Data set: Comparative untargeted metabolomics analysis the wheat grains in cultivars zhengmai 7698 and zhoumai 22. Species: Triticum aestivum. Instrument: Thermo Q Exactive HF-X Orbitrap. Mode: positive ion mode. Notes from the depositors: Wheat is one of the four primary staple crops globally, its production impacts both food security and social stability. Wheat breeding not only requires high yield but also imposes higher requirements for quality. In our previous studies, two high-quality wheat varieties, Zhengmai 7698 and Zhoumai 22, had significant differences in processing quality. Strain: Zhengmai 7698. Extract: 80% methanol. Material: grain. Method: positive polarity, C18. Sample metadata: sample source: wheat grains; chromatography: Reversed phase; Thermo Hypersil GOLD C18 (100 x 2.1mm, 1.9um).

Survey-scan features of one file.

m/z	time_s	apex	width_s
423.1775	398	4.9e6	8
181.0496	398	4.0e6	5
195.0655	398	3.5e6	4
381.1946	398	3.4e6	4
317.1721	398	1.7e7	5
277.1786	398	7.8e6	6
299.1614	398	6.8e6	5
228.2686	398	5.7e6	5
339.1543	398	4.4e6	5
279.0683	398	3.7e6	23
174.1277	399	4.0e6	4
308.2193	399	4.0e6	4
277.2159	400	9.3e6	5
332.2194	400	8.8e6	14
263.1253	400	8.4e6	4
357.2012	400	6.7e6	5
233.1511	400	5.2e6	5
272.2583	400	4.6e6	4
334.2948	400	4.5e6	5
295.2263	400	4.0e6	6
276.1933	400	3.4e6	4
350.2296	400	1.5e7	4
237.1460	400	1.1e7	5
249.1823	400	9.6e6	4
271.1877	400	4.2e6	5
290.2687	401	2.2e7	4
460.3780	401	7.8e6	4
393.2242	401	1.5e7	5
291.1950	401	1.3e7	5
411.3617	401	1.1e7	48
353.1696	401	6.8e6	4
379.1791	402	3.3e6	3
644.4508	402	1.3e7	3
438.1668	402	4.5e6	5
514.3154	402	4.2e6	8
295.1174	402	3.3e6	6
281.1381	403	2.0e7	5
243.0958	403	1.8e7	5
460.2684	403	1.5e7	7
455.1657	403	1.5e7	8
867.3703	403	1.1e7	5
521.1457	403	9.9e6	5
252.1010	403	9.6e6	4
227.0827	403	8.2e6	5
483.1853	403	7.3e6	5
397.2000	403	5.2e6	5
107.0857	403	5.0e6	5
267.1566	403	4.9e6	5
135.0803	404	2.2e7	5
505.1803	404	2.0e7	5
434.1845	404	1.4e7	4
846.4409	404	8.8e6	4
133.0647	404	3.9e6	5
115.0543	404	3.8e6	8
259.1089	404	3.8e6	5
355.2451	404	5.6e6	5
236.0880	404	4.6e6	5
117.0700	404	4.5e6	5
249.1095	405	2.2e7	5
437.1567	405	1.9e7	5
437.1361	405	5.3e6	5
415.1775	405	3.8e6	5
271.2741	405	3.6e6	4
426.3724	405	2.4e7	4
409.2558	405	1.4e7	7
253.1407	405	8.0e6	4
456.1678	405	4.9e6	7
246.1463	405	3.6e6	4
265.1781	406	1.5e7	15
301.2846	406	1.1e7	4
240.2320	406	8.1e6	4
249.1461	406	4.2e6	8
428.3527	406	3.6e6	5
259.1303	407	7.4e6	4
428.3889	407	7.3e6	4
170.0963	407	6.7e6	4
285.1434	407	6.7e6	7
414.3730	407	6.3e6	4
392.2540	407	4.3e6	4
414.2360	407	1.7e7	5
442.3673	407	6.1e6	6
523.2869	408	3.9e6	5
319.1877	408	8.1e6	4
221.1510	408	7.0e6	7
412.3655	408	3.7e6	35
273.1458	408	3.4e6	5
381.3106	409	1.3e7	4
424.3568	409	5.5e6	4
289.1407	409	5.1e6	5
293.1740	409	3.8e6	5
338.2665	409	3.7e6	7
363.3000	409	3.7e6	4
429.0683	409	3.5e6	9
304.2844	410	1.3e7	4
403.2930	410	1.0e7	5
315.1564	410	9.7e6	5
244.2634	410	2.5e7	4
273.1096	410	1.7e7	4
275.1616	410	4.6e6	5
373.2114	410	4.2e6	4
